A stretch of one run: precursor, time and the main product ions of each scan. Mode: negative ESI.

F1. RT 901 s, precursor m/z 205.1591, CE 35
+++ (30-100%): m/z 205.1592
+ (0-10%): m/z 189.1282

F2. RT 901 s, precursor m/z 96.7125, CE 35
+++ (30-100%): m/z 79.9561

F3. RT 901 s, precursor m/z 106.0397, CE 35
+++ (30-100%): m/z 106.0398
++ (10-30%): m/z 65.0133	64.0180
+ (0-10%): m/z 79.0290

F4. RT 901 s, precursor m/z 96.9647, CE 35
+++ (30-100%): m/z 79.9561

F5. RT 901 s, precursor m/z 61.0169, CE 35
+++ (30-100%): m/z 60.9919

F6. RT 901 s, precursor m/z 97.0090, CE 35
+++ (30-100%): m/z 79.9561

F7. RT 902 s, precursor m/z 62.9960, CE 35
+++ (30-100%): m/z 62.9961

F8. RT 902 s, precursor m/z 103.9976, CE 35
+++ (30-100%): m/z 60.0078
+ (0-10%): m/z 83.9633	88.8720

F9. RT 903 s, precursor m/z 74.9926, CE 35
+++ (30-100%): m/z 74.9926
+ (0-10%): m/z 59.9661

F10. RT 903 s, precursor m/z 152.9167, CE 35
+++ (30-100%): m/z 152.9166

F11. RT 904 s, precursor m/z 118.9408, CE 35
+++ (30-100%): m/z 118.9408	95.9510

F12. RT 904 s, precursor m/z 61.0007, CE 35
+++ (30-100%): m/z 60.9918

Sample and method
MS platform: Q Exactive
Study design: Stable-isotope probing of natural marine microbial communities from Puget Sound seawater spiked with 13C7,15N-labelled homarine. Particulate samples were collected over a time course (0 to 96 hours) to track homarine degradation products, with unamended seawater as control.
Latitude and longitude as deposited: 48.15 N, 123.01 W
Time: 0 hours
Method: HILIC negative mode DDA
Treatment: unamended control (no labelled homarine)
Material: marine particulate matter on filter
Setting: Puget Sound seawater, 8 m depth, summer
Data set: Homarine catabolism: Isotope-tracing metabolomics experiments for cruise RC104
